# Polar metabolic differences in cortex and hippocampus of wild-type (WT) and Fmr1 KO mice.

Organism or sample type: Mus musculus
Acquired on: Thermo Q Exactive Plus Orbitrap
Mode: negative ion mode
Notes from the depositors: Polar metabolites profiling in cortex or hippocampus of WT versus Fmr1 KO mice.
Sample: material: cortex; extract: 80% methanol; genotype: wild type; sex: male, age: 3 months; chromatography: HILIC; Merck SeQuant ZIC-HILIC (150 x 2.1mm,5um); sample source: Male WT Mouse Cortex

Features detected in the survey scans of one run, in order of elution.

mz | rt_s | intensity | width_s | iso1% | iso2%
127.050 | 554 | 6.6e4 | 26 | - | -
189.131 | 554 | 3.6e4 | 6 | - | -
313.044 | 554 | 3.6e4 | 13 | - | -
324.011 | 554 | 3.4e4 | 11 | - | -
428.056 | 554 | 3.1e4 | 13 | - | -
478.984 | 555 | 4.4e4 | 18 | - | -
494.047 | 555 | 3.3e4 | 20 | - | -
647.065 | 556 | 1.7e5 | 14 | 22 | 8
205.960 | 556 | 1.5e5 | 23 | - | -
401.006 | 556 | 1.5e5 | 17 | 17 | -
275.108 | 556 | 1.2e5 | 20 | - | -
228.957 | 556 | 1.2e5 | 16 | - | -
331.048 | 556 | 5.3e4 | 19 | - | -
461.047 | 556 | 4.5e4 | 14 | - | -
531.051 | 556 | 3.9e4 | 14 | - | -
478.048 | 556 | 3.4e4 | 10 | 35 | -
466.982 | 556 | 3.4e4 | 11 | - | -
116.034 | 556 | 3.0e4 | 6 | - | -
246.968 | 556 | 2.5e5 | 16 | - | -
256.094 | 556 | 5.9e4 | 21 | - | -
280.023 | 556 | 4.7e4 | 16 | - | -
563.068 | 556 | 3.8e4 | 24 | - | -
599.080 | 556 | 3.1e4 | 13 | - | -
324.945 | 557 | 1.3e5 | 16 | 12 | -
444.103 | 557 | 8.6e4 | 14 | - | -
80.964 | 557 | 7.9e4 | 16 | - | -
449.070 | 557 | 6.4e4 | 17 | - | -
108.019 | 557 | 6.0e4 | 23 | - | -
122.032 | 557 | 5.8e4 | 14 | - | -
173.965 | 557 | 4.7e4 | 10 | - | -
117.022 | 557 | 4.4e4 | 6 | - | -
155.107 | 557 | 3.8e4 | 6 | - | -
533.067 | 557 | 3.5e4 | 16 | - | -
515.056 | 557 | 4.2e4 | 14 | - | -
477.078 | 557 | 3.3e4 | 20 | - | -
109.039 | 559 | 2.2e5 | 7 | - | -
460.086 | 559 | 1.1e5 | 17 | 22 | -
230.114 | 559 | 8.2e4 | 17 | - | -
163.061 | 559 | 6.3e4 | 9 | - | -
157.051 | 559 | 5.4e4 | 6 | - | -
380.945 | 559 | 5.3e4 | 10 | - | -
81.044 | 559 | 5.1e4 | 7 | - | -
402.991 | 559 | 4.0e4 | 11 | - | -
445.039 | 559 | 3.0e4 | 7 | - | -
499.061 | 559 | 3.0e4 | 16 | - | -
344.039 | 559 | 2.2e5 | 17 | 8 | -
280.104 | 559 | 1.4e5 | 18 | - | -
494.030 | 559 | 1.2e5 | 13 | - | -
345.023 | 559 | 8.4e4 | 18 | - | -
303.053 | 559 | 5.4e4 | 12 | - | -
190.017 | 560 | 1.9e5 | 24 | - | -
398.956 | 560 | 1.1e5 | 13 | - | -
303.035 | 560 | 9.8e4 | 27 | - | -
74.992 | 560 | 9.1e4 | 23 | - | -
154.946 | 560 | 5.5e4 | 20 | - | -
382.551 | 560 | 4.2e4 | 19 | - | -
113.023 | 560 | 4.1e4 | 29 | - | -
188.100 | 560 | 3.4e4 | 22 | - | -
377.013 | 560 | 3.1e4 | 22 | - | -
100.984 | 560 | 3.1e4 | 13 | - | -
671.076 | 560 | 3.9e4 | 14 | 31 | -
99.007 | 562 | 2.8e5 | 16 | - | -
103.039 | 562 | 2.3e5 | 19 | - | -
251.004 | 562 | 8.3e4 | 13 | - | -
360.016 | 562 | 7.9e4 | 13 | - | -
328.981 | 562 | 7.4e4 | 12 | - | -
203.067 | 562 | 5.9e4 | 19 | - | -
295.031 | 562 | 5.8e4 | 7 | - | -
621.085 | 562 | 3.8e4 | 13 | - | -
220.178 | 562 | 3.7e4 | 6 | - | -
295.020 | 562 | 3.4e4 | 12 | - | -
250.007 | 562 | 3.1e4 | 13 | - | -
476.075 | 562 | 1.8e5 | 20 | - | -
85.028 | 563 | 2.5e5 | 19 | - | -
369.022 | 563 | 4.8e4 | 12 | - | -
317.028 | 563 | 4.5e4 | 13 | - | -
317.110 | 563 | 3.3e4 | 22 | - | -
117.054 | 563 | 3.3e4 | 12 | - | -
464.048 | 563 | 6.1e4 | 9 | - | -
258.038 | 564 | 1.8e5 | 18 | - | -
260.089 | 564 | 8.6e4 | 16 | - | -
147.048 | 564 | 7.5e4 | 9 | - | -
242.078 | 564 | 4.2e4 | 17 | - | -
331.992 | 564 | 3.9e4 | 10 | - | -
199.097 | 564 | 3.6e4 | 13 | - | -
243.027 | 566 | 1.6e5 | 25 | - | -
233.078 | 566 | 1.6e5 | 14 | 10 | -
172.957 | 566 | 8.7e4 | 22 | - | -
229.083 | 566 | 8.7e4 | 13 | - | -
177.040 | 566 | 7.1e4 | 17 | - | -
340.997 | 566 | 5.5e4 | 9 | - | -
145.086 | 566 | 5.0e4 | 40 | - | -
310.010 | 566 | 4.9e4 | 8 | - | -
213.143 | 566 | 3.3e4 | 22 | - | -
234.062 | 566 | 3.1e4 | 13 | - | -
303.013 | 567 | 1.3e5 | 10 | - | -
83.012 | 567 | 6.0e4 | 16 | - | -
171.040 | 567 | 6.0e4 | 14 | - | -
124.039 | 567 | 4.6e4 | 39 | - | -
510.041 | 567 | 3.6e4 | 11 | - | -
370.031 | 567 | 3.5e4 | 16 | - | -
119.034 | 567 | 3.2e4 | 16 | - | -
275.125 | 568 | 3.0e5 | 19 | 14 | -
361.018 | 569 | 3.0e5 | 13 | 15 | 2
111.008 | 569 | 1.5e5 | 32 | - | -
488.059 | 569 | 1.2e5 | 16 | 16 | -
217.989 | 569 | 1.1e5 | 19 | - | -
173.015 | 569 | 1.0e5 | 23 | - | -
379.028 | 569 | 8.9e4 | 10 | - | -
400.990 | 569 | 6.2e4 | 8 | - | -
110.999 | 569 | 5.4e4 | 35 | - | -
174.049 | 569 | 4.2e4 | 6 | - | -
83.024 | 569 | 4.0e4 | 14 | - | -
396.115 | 569 | 3.7e4 | 22 | - | -
173.118 | 569 | 3.6e4 | 22 | - | -
131.070 | 569 | 3.3e4 | 25 | - | -
325.078 | 569 | 3.2e4 | 14 | - | -
421.006 | 569 | 9.3e4 | 10 | 14 | -
257.114 | 569 | 5.2e4 | 19 | - | -
420.965 | 569 | 4.7e4 | 8 | - | -
466.999 | 569 | 3.1e4 | 14 | - | -
517.038 | 570 | 1.3e5 | 13 | 17 | -
297.956 | 570 | 9.0e4 | 18 | - | -
228.028 | 570 | 8.1e4 | 16 | - | -
259.013 | 570 | 6.2e4 | 19 | - | -
485.102 | 570 | 4.9e4 | 22 | - | -
279.945 | 570 | 4.4e4 | 13 | - | -
254.053 | 570 | 4.0e4 | 10 | - | -
330.953 | 570 | 3.2e4 | 9 | - | -
123.901 | 570 | 3.1e4 | 16 | - | -
421.039 | 571 | 1.1e5 | 10 | 12 | -
259.971 | 572 | 1.7e5 | 17 | - | -
231.027 | 572 | 6.4e4 | 16 | - | -
439.050 | 572 | 4.6e4 | 8 | - | -
326.935 | 572 | 4.6e4 | 9 | - | -
89.020 | 572 | 3.9e4 | 6 | - | -
429.023 | 572 | 3.6e4 | 7 | - | -
113.054 | 572 | 3.3e4 | 12 | - | -
377.922 | 572 | 7.0e4 | 14 | - | -
618.004 | 572 | 3.9e4 | 10 | - | -
437.034 | 572 | 3.3e4 | 10 | - | -
266.968 | 573 | 2.5e5 | 9 | - | -
209.030 | 573 | 1.8e5 | 25 | - | -
459.031 | 573 | 9.7e4 | 10 | 12 | -
161.993 | 573 | 6.9e4 | 17 | - | -
577.060 | 573 | 6.6e4 | 10 | - | -
141.008 | 573 | 6.0e4 | 14 | - | -
91.039 | 573 | 5.7e4 | 33 | - | -
307.007 | 573 | 4.9e4 | 6 | - | -
93.016 | 573 | 4.6e4 | 42 | - | -
100.039 | 573 | 4.0e4 | 7 | - | -
155.107 | 573 | 3.6e4 | 12 | - | -
156.066 | 573 | 3.5e4 | 7 | - | -
125.096 | 573 | 3.2e4 | 19 | - | -
201.051 | 573 | 3.1e4 | 10 | - | -
240.018 | 575 | 3.1e5 | 13 | 9 | 7
145.013 | 575 | 2.6e5 | 23 | - | -
357.948 | 575 | 6.9e4 | 19 | - | -
298.024 | 575 | 5.0e4 | 16 | - | -
269.091 | 575 | 3.8e4 | 22 | - | -
186.114 | 575 | 3.4e4 | 26 | - | -
425.038 | 575 | 3.4e4 | 10 | - | -
500.931 | 575 | 6.7e4 | 17 | - | -
98.973 | 576 | 2.8e5 | 7 | - | -
138.979 | 576 | 7.7e4 | 23 | - | -
176.927 | 576 | 6.4e4 | 6 | - | -
813.959 | 576 | 5.2e4 | 7 | - | -
189.131 | 576 | 4.6e4 | 14 | - | -
444.033 | 576 | 4.2e4 | 25 | - | -
476.985 | 576 | 3.8e4 | 13 | - | -
260.024 | 576 | 1.1e5 | 17 | - | -
230.015 | 578 | 2.3e5 | 19 | 28 | -
140.016 | 578 | 9.9e4 | 10 | - | -
127.075 | 578 | 5.9e4 | 55 | - | -
107.049 | 578 | 4.6e4 | 42 | - | -
715.982 | 578 | 4.4e4 | 10 | - | -
424.966 | 578 | 3.0e4 | 17 | - | -
335.966 | 579 | 1.0e5 | 13 | - | -
672.939 | 579 | 7.7e4 | 12 | - | -
574.962 | 579 | 6.5e4 | 13 | - | -
359.912 | 579 | 5.0e4 | 16 | - | -
133.991 | 579 | 4.2e4 | 7 | - | -
227.032 | 579 | 3.1e4 | 13 | - | -
382.135 | 579 | 3.1e4 | 19 | - | -
171.138 | 580 | 2.0e5 | 47 | - | -
96.958 | 580 | 1.4e5 | 12 | - | -
114.055 | 580 | 1.1e5 | 155 | - | -
162.957 | 580 | 6.2e4 | 139 | - | -
686.123 | 580 | 5.3e4 | 22 | - | -
215.128 | 580 | 3.8e4 | 25 | - | -
350.935 | 581 | 6.8e4 | 16 | - | -
145.050 | 582 | 3.0e5 | 6 | - | -
131.034 | 582 | 1.5e5 | 43 | - | -
176.942 | 582 | 1.4e5 | 10 | - | -
171.066 | 582 | 1.3e5 | 6 | - | -
82.028 | 582 | 1.3e5 | 6 | - | -
555.865 | 582 | 7.5e4 | 15 | - | -
770.917 | 582 | 5.5e4 | 9 | - | -
404.054 | 582 | 5.5e4 | 27 | - | -
255.913 | 582 | 4.2e4 | 7 | - | -
